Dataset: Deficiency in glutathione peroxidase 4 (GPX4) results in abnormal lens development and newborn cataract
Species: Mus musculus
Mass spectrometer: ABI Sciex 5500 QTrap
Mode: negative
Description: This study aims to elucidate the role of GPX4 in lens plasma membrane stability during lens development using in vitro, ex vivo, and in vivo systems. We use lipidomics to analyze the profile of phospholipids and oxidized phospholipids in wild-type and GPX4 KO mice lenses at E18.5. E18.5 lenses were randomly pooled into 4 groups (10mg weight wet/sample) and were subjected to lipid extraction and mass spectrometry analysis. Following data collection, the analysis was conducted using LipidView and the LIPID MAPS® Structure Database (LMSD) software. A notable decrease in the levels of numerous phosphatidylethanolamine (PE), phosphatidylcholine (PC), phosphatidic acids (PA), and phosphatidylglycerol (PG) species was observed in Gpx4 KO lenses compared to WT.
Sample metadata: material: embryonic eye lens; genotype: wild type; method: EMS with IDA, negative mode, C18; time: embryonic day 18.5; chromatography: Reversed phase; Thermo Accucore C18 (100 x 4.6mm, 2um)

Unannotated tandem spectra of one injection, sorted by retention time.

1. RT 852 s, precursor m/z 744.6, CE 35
Top (> 50 %): 254.6; 280.6; 282.6; 744.2
High (20–50 %): 479.7
Mid (5–20 %): 308.8; 338.8; 454.5; 461.7; 474.4; 497.5; 505.8; 533.8; 540.6; 559.6; 744.7
Low (≤ 5 %): 465.3

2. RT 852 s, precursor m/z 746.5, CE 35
Top (> 50 %): 254.7
High (20–50 %): 280.8; 282.9; 473.3; 476.4
Mid (5–20 %): 282.6; 395.4; 430.3; 452.3; 478.5; 482.3; 540.5; 620.5
Low (≤ 5 %): 428.3; 520.4

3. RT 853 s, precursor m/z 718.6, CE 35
Top (> 50 %): 254.5
Mid (5–20 %): 255.7; 394.6; 479.8; 514.4; 718.6
Low (≤ 5 %): 324.5; 464.6; 480.6; 534.6; 678.6

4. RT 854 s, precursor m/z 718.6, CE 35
Top (> 50 %): 254.6
High (20–50 %): 479.9
Mid (5–20 %): 638.6; 698.8; 718.7
Low (≤ 5 %): 378.4; 440.3; 505.4; 564.7; 718.2

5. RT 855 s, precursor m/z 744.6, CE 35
Top (> 50 %): 254.6; 280.5
High (20–50 %): 621.0
Mid (5–20 %): 281.4; 282.6; 338.3; 342.2; 380.4; 479.5; 724.6
Low (≤ 5 %): 432.3; 534.6; 560.6; 704.7

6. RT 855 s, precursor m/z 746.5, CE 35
Top (> 50 %): 254.6
High (20–50 %): 403.4
Mid (5–20 %): 282.9; 306.4; 353.7; 369.6; 452.3; 500.4
Low (≤ 5 %): 511.5

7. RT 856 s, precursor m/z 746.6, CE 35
Top (> 50 %): 254.7; 746.4
High (20–50 %): 255.6; 282.6; 435.6; 507.8
Mid (5–20 %): 280.6; 283.1; 358.5; 432.4; 436.2; 464.0; 476.4; 506.4; 537.7; 566.7; 600.6; 620.7; 626.7; 706.8; 707.2; 726.8

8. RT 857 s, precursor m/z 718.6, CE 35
Top (> 50 %): 254.5
Mid (5–20 %): 308.5; 416.5; 479.6; 574.6; 718.6
Low (≤ 5 %): 448.2; 474.6; 508.4

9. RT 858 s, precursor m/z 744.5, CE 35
Top (> 50 %): 280.6; 744.2
High (20–50 %): 254.6; 479.2; 505.8
Mid (5–20 %): 461.5; 479.8
Low (≤ 5 %): 401.3; 405.8; 443.4; 448.5; 452.6

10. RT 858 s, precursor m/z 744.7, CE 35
Top (> 50 %): 254.8; 280.6
High (20–50 %): 432.3; 479.8; 494.8; 704.7
Mid (5–20 %): 281.6; 282.9; 482.5; 487.8; 500.4; 640.6

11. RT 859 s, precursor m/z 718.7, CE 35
Top (> 50 %): 254.6
High (20–50 %): 479.8
Mid (5–20 %): 376.2; 414.3; 434.5; 514.6; 516.3; 718.8
Low (≤ 5 %): 304.5; 317.3; 357.6; 432.5; 452.5; 474.4; 494.5; 510.3; 530.4; 578.5; 598.5

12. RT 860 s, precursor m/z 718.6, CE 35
Top (> 50 %): 254.6
Mid (5–20 %): 255.4; 356.5; 384.4; 434.5; 479.7; 594.6; 638.4; 678.7; 718.2; 718.8
Low (≤ 5 %): 316.6; 336.5; 340.4; 348.4; 507.5; 532.5; 534.7

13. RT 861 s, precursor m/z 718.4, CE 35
Top (> 50 %): 254.6
Mid (5–20 %): 255.7; 461.8; 530.3; 718.4
Low (≤ 5 %): 298.3; 352.5; 464.4; 479.8; 527.2; 614.5; 619.0

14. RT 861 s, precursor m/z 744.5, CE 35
Top (> 50 %): 254.8; 280.5; 744.2
High (20–50 %): 505.7
Mid (5–20 %): 282.7; 308.5; 377.4; 479.8; 604.5; 606.9; 704.7

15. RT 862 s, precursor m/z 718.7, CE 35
Top (> 50 %): 254.7
High (20–50 %): 718.8
Mid (5–20 %): 346.2; 356.8; 406.2; 426.6; 436.5; 446.4; 452.5; 458.5; 468.4; 470.4; 474.6; 478.4; 479.9; 488.4; 498.7; 512.5; 514.7; 574.5; 578.4; 698.7

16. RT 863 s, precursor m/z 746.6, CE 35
Top (> 50 %): 254.7; 746.4
High (20–50 %): 282.6; 374.4; 388.3; 482.3; 507.8; 626.7
Mid (5–20 %): 280.4; 302.4; 362.3; 390.3; 392.6; 415.3; 417.7; 451.2; 489.8; 514.5; 562.5; 620.5
Low (≤ 5 %): 334.2; 378.9

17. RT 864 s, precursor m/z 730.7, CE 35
Top (> 50 %): 254.6; 491.8; 730.5
High (20–50 %): 358.8; 466.4; 473.8; 582.4
Mid (5–20 %): 280.6; 326.3; 342.7; 390.3; 426.4; 442.4; 482.5; 486.6; 498.1; 546.5; 564.6; 604.6; 612.5; 650.6; 670.7

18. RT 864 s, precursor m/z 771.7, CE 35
Top (> 50 %): 771.7
High (20–50 %): 280.5; 304.6; 309.6; 310.2; 335.7; 645.6; 691.8
Mid (5–20 %): 308.9; 357.4; 363.7; 367.6; 413.3; 435.5; 439.3; 460.4; 483.5; 513.6; 525.5; 553.5; 567.5; 590.8

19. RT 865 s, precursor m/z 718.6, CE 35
Top (> 50 %): 254.7
High (20–50 %): 255.5; 699.0; 718.5
Mid (5–20 %): 364.4; 442.3; 465.5; 470.3; 474.3; 479.8; 510.4; 514.4; 532.6; 534.5; 554.6; 618.5; 678.6
Low (≤ 5 %): 305.5; 452.3; 458.5; 520.7; 558.5

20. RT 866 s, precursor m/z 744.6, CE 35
Top (> 50 %): 280.5
High (20–50 %): 254.6; 308.3
Mid (5–20 %): 255.4; 367.5; 373.4; 392.3; 414.5; 500.6
Low (≤ 5 %): 335.7; 455.4; 464.4; 478.4; 593.4; 605.0

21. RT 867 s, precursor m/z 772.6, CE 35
Top (> 50 %): 280.7
High (20–50 %): 308.8
Mid (5–20 %): 282.6; 462.5; 612.7
Low (≤ 5 %): 310.3; 318.5; 414.2; 436.7; 456.2; 508.7; 513.5; 520.7

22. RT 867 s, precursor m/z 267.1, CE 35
Top (> 50 %): 182.4; 198.4; 206.3; 226.4; 246.4
High (20–50 %): 130.4; 154.3; 178.2; 216.1; 247.5; 248.3; 267.5
Mid (5–20 %): 116.2; 128.5; 142.2; 162.1; 162.8; 202.3; 218.7; 222.3; 223.3; 228.9

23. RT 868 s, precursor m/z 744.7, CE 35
Top (> 50 %): 254.5; 280.6; 744.4
High (20–50 %): 282.5; 384.5; 392.3; 461.7; 544.6; 558.9
Mid (5–20 %): 255.0; 308.7; 340.2; 346.7; 378.3; 420.5; 440.4; 456.5; 479.7; 505.8; 516.2; 664.7; 724.7

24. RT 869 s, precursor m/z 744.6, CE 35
Top (> 50 %): 280.7
High (20–50 %): 254.8; 479.7
Mid (5–20 %): 282.6; 340.1; 363.5; 444.6; 460.4; 580.7; 618.8; 664.9
Low (≤ 5 %): 388.3; 441.7; 520.6

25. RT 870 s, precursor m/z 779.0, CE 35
Top (> 50 %): 254.5; 719.2
High (20–50 %): 255.2; 480.7; 718.6
Mid (5–20 %): 304.2; 388.1; 394.5; 404.4; 408.5; 479.8; 481.1; 534.4; 554.6
Low (≤ 5 %): 323.3; 330.7; 633.0; 758.8

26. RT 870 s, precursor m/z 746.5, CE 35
Top (> 50 %): 254.5; 746.2
High (20–50 %): 282.7; 435.8; 507.9
Mid (5–20 %): 255.4; 280.4; 281.6; 310.9; 382.4; 402.3; 406.5; 422.6; 461.9; 479.9; 482.6; 492.6; 502.5; 522.5; 620.5; 632.0; 646.7

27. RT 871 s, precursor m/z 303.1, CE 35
Top (> 50 %): 196.3
High (20–50 %): 154.3
Mid (5–20 %): 238.4; 256.4; 262.5; 282.4
Low (≤ 5 %): 239.2; 242.5

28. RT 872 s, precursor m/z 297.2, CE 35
Top (> 50 %): 192.2; 256.4; 276.5; 297.5
High (20–50 %): 112.2; 132.0; 152.3; 172.4; 212.5; 228.4; 236.3
Mid (5–20 %): 148.4; 172.0; 220.1; 252.4; 253.3
Low (≤ 5 %): 224.2; 230.6

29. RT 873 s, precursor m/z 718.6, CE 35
Top (> 50 %): 254.7
Mid (5–20 %): 338.5; 352.6; 354.2; 370.5; 377.4; 378.3; 380.4; 386.5; 390.5; 400.5; 412.6; 414.3; 416.4; 438.3; 444.4; 454.5; 468.3; 478.5; 494.5; 562.4; 654.4

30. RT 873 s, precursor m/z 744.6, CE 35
Top (> 50 %): 280.7
High (20–50 %): 479.9; 744.3
Mid (5–20 %): 254.3; 320.3; 330.6; 356.5; 418.6; 452.2; 461.7; 505.8; 576.5; 578.7; 664.6; 704.6
Low (≤ 5 %): 241.3; 470.5; 487.8; 524.6

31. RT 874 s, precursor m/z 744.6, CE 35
Top (> 50 %): 280.7
High (20–50 %): 281.6
Mid (5–20 %): 223.0; 254.6; 378.3; 386.8; 402.3; 404.2; 452.3; 462.4; 500.3; 530.5; 604.5
Low (≤ 5 %): 282.7; 354.3; 454.6; 458.3; 520.5; 573.5; 594.7

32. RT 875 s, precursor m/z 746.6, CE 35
Top (> 50 %): 254.7
Mid (5–20 %): 280.9; 282.1; 282.6; 346.6; 416.2; 476.7; 479.6; 482.4; 507.8; 562.7; 580.7; 616.4; 706.7; 726.8; 746.7
Low (≤ 5 %): 308.5; 338.3; 350.2; 380.6; 522.7; 544.5

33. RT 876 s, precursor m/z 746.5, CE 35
Top (> 50 %): 254.5
High (20–50 %): 282.7
Mid (5–20 %): 310.8; 335.1; 356.2; 427.3; 466.4; 474.5; 476.3; 480.7
Low (≤ 5 %): 280.4; 283.1; 404.4; 414.3; 428.6; 436.5; 440.3; 450.4; 478.4; 482.5; 562.7

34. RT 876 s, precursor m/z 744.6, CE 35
Top (> 50 %): 254.6; 280.6; 744.3
High (20–50 %): 479.7; 538.4
Mid (5–20 %): 281.8; 282.4; 326.5; 380.4; 392.6; 474.4; 498.4; 505.9; 509.4; 540.6; 704.7
Low (≤ 5 %): 394.3; 664.8

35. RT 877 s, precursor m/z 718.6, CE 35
Top (> 50 %): 254.6
Mid (5–20 %): 255.3; 317.4; 332.2; 414.4; 432.4; 461.8; 464.2; 534.6; 546.6; 658.7; 678.6; 718.7
Low (≤ 5 %): 350.4; 382.5; 426.3; 450.7; 494.2; 530.5

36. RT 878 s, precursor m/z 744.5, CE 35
Top (> 50 %): 254.5; 280.7; 479.5; 744.3
High (20–50 %): 281.7; 505.8
Mid (5–20 %): 282.4; 282.9; 298.4; 364.7; 462.0; 474.3; 644.5; 724.7
Low (≤ 5 %): 396.4; 580.7

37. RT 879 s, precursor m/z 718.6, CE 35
Top (> 50 %): 254.7
High (20–50 %): 479.9; 718.4
Mid (5–20 %): 310.6; 314.6; 380.4; 404.6; 433.7; 518.5; 609.0; 658.8
Low (≤ 5 %): 300.3; 386.2; 394.3; 492.4; 618.8

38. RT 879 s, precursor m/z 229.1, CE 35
Top (> 50 %): 180.2; 208.4
High (20–50 %): 156.5; 166.4; 184.3; 188.4
Mid (5–20 %): 114.4; 142.4; 160.3; 164.6; 168.5; 171.1; 182.3; 200.8; 210.2
Low (≤ 5 %): 200.2; 229.2

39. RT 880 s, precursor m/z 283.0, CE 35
Top (> 50 %): 198.4; 222.4; 242.3; 262.3
High (20–50 %): 132.3; 158.3; 178.3; 182.5; 202.6; 214.3; 216.3; 238.2; 254.4
Mid (5–20 %): 152.4; 168.3; 194.0; 194.6; 196.2; 212.2; 218.3; 232.5; 254.8

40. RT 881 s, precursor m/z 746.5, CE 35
Top (> 50 %): 254.6; 507.9; 746.3
High (20–50 %): 282.5; 435.9
Mid (5–20 %): 280.5; 298.7; 303.5; 378.4; 418.6; 451.6; 458.6; 481.7; 482.4; 522.5; 538.3; 582.6; 586.3; 626.6; 665.8; 706.7; 726.8

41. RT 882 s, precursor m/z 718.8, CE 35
Top (> 50 %): 254.6
Mid (5–20 %): 255.5; 311.8; 356.5; 378.1; 387.8; 406.7; 454.4; 458.5; 466.3; 478.4; 479.7; 506.4; 514.5; 518.4; 558.6; 598.5; 618.7; 638.7; 658.5; 678.7; 698.8

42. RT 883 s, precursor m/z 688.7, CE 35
Top (> 50 %): 628.5; 668.6; 688.6
High (20–50 %): 384.6; 396.5; 428.5; 444.4; 464.4; 466.4; 474.6; 482.5; 484.4; 504.5; 518.5; 524.5; 544.5; 548.6; 568.6; 588.4
Mid (5–20 %): 346.2; 364.2; 422.6

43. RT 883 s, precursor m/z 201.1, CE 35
Top (> 50 %): 155.3; 156.4; 157.3; 180.4
High (20–50 %): 132.3
Mid (5–20 %): 152.1

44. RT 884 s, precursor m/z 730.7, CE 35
Top (> 50 %): 254.7; 491.8
High (20–50 %): 402.6; 473.7; 730.5
Mid (5–20 %): 330.3; 346.5; 358.5; 364.4; 376.6; 386.5; 388.7; 398.4; 420.5; 446.3; 452.5; 465.8; 506.4; 526.5; 566.6; 610.7; 710.6

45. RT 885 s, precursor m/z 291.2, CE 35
Top (> 50 %): 186.4; 262.5
High (20–50 %): 166.5; 206.3; 230.2; 250.4; 270.3
Mid (5–20 %): 152.2; 156.8; 162.5; 180.3; 182.4; 204.5; 218.5; 226.1; 242.4; 246.6
Low (≤ 5 %): 178.3; 187.2; 213.0; 222.2; 228.3

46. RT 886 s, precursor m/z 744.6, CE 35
Top (> 50 %): 255.1; 280.6
High (20–50 %): 364.4; 434.5; 500.6
Mid (5–20 %): 282.4; 312.4; 318.5; 334.4; 336.8; 372.0; 390.3; 394.2; 400.5; 412.5; 416.4; 443.6; 484.5; 521.5; 524.6; 644.6
Low (≤ 5 %): 358.6

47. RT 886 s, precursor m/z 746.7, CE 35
Top (> 50 %): 254.5; 507.8
High (20–50 %): 282.7; 484.0; 504.5; 746.7
Mid (5–20 %): 255.5; 283.9; 310.7; 374.4; 433.5; 442.6; 444.5; 478.4; 482.7; 500.5; 542.5; 560.5; 626.5; 646.5; 666.6; 686.8

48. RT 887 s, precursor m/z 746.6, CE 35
Top (> 50 %): 254.5
High (20–50 %): 282.7; 479.7; 507.9; 746.3
Mid (5–20 %): 280.5; 281.6; 324.3; 422.8; 442.3; 444.3; 455.5; 480.9; 482.5; 489.8; 504.5; 518.6; 526.5; 582.6; 608.8; 626.5; 646.6

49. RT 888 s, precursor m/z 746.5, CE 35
Top (> 50 %): 254.4; 282.6
High (20–50 %): 362.5; 746.7
Mid (5–20 %): 281.8; 283.1; 427.2; 442.3; 453.7; 464.6; 474.5; 551.6; 558.4; 618.7

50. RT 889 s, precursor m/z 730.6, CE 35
Top (> 50 %): 254.6; 491.8
High (20–50 %): 473.9
Mid (5–20 %): 280.5; 302.6; 330.6; 348.5; 362.4; 386.5; 390.5; 402.7; 436.5; 465.8; 476.5; 478.7; 540.5; 546.7; 586.8; 650.5; 690.8; 730.2; 730.7

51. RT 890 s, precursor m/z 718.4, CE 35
Top (> 50 %): 254.6
Mid (5–20 %): 226.8; 322.2; 449.7; 475.5; 479.8; 574.4; 638.7; 718.2; 718.7
Low (≤ 5 %): 282.4; 438.4; 530.3; 534.6

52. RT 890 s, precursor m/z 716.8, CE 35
Top (> 50 %): 254.5; 280.7; 716.8
High (20–50 %): 252.2; 310.4; 316.6; 427.4; 428.3; 432.3; 451.8; 454.2; 462.4; 466.4; 472.3; 476.2; 504.3; 530.4; 540.4; 656.8; 696.5
Mid (5–20 %): 400.6; 552.7

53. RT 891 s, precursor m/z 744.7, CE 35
Top (> 50 %): 254.7; 280.7
High (20–50 %): 282.6
Mid (5–20 %): 281.5; 432.5; 461.5; 479.8; 481.5; 484.7; 486.6; 488.5; 512.5; 518.8; 540.5; 553.4; 576.6; 684.6; 744.6
Low (≤ 5 %): 387.6; 408.4; 472.3; 498.5

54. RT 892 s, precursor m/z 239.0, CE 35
Top (> 50 %): 154.3; 194.5; 196.3
High (20–50 %): 170.3; 198.4
Mid (5–20 %): 108.2; 134.4; 174.3; 178.5; 190.0; 193.6; 218.4; 222.2; 239.3
Low (≤ 5 %): 130.4; 148.1; 166.9; 170.8; 180.5; 222.8

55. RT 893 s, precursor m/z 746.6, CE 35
Top (> 50 %): 254.6
High (20–50 %): 282.6; 507.8
Mid (5–20 %): 280.8; 283.3; 328.5; 336.5; 358.4; 370.5; 386.4; 414.5; 418.3; 440.5; 462.6; 464.5; 482.4; 502.6; 582.6; 638.5; 698.8; 706.7; 746.8

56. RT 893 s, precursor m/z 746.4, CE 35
Top (> 50 %): 254.6; 490.7
High (20–50 %): 283.0; 414.4
Mid (5–20 %): 282.6; 298.1; 299.5; 304.6; 392.8; 394.5; 428.3; 434.4; 451.4; 462.4; 472.6; 514.6; 540.5; 626.5
Low (≤ 5 %): 314.4; 446.5; 474.2

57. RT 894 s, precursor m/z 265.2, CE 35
Top (> 50 %): 216.3; 244.5
High (20–50 %): 112.2; 140.4; 160.4; 176.4; 204.3; 220.4; 224.3; 224.9
Mid (5–20 %): 116.2; 128.3; 156.4; 158.4; 162.4; 177.1; 178.6; 181.0; 236.5; 246.2
Low (≤ 5 %): 184.2; 217.0

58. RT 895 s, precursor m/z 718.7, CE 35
Top (> 50 %): 254.6
High (20–50 %): 718.6
Mid (5–20 %): 255.5; 282.6; 328.6; 402.5; 424.6; 454.7; 456.4; 464.5; 466.3; 472.5; 479.5; 490.3; 548.8; 554.4; 592.8; 616.9; 658.5
Low (≤ 5 %): 316.3; 414.2; 534.5

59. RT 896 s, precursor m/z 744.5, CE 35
Top (> 50 %): 254.6; 280.6
High (20–50 %): 282.5; 744.2
Mid (5–20 %): 314.6; 477.5; 479.8; 505.7
Low (≤ 5 %): 664.6

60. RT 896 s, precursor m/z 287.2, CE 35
Top (> 50 %): 132.3
High (20–50 %): 116.4; 182.5; 202.5; 226.5; 240.4
Mid (5–20 %): 133.1; 183.1; 198.6; 206.4; 218.3; 220.5; 246.1; 266.3
Low (≤ 5 %): 166.2; 247.5; 258.5; 268.8

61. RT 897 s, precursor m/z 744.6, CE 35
Top (> 50 %): 254.4; 280.6
High (20–50 %): 282.3; 744.2
Mid (5–20 %): 252.5; 255.9; 281.5; 282.8; 386.4; 432.5; 478.6; 500.5; 505.5; 530.6; 576.7; 580.5; 676.9; 704.6; 744.5
Low (≤ 5 %): 479.7; 560.6; 726.4

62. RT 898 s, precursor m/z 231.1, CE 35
Top (> 50 %): 190.4; 210.5
High (20–50 %): 116.3; 140.4
Mid (5–20 %): 144.2; 168.4; 182.2; 184.2

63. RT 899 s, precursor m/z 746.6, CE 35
Top (> 50 %): 254.8
High (20–50 %): 282.7; 312.3; 352.2; 364.5; 389.5; 422.7; 460.5; 462.4; 480.4; 532.6
Mid (5–20 %): 254.2; 306.4; 329.3; 338.4; 386.7; 421.7; 466.5; 482.5; 487.3; 520.6; 526.4
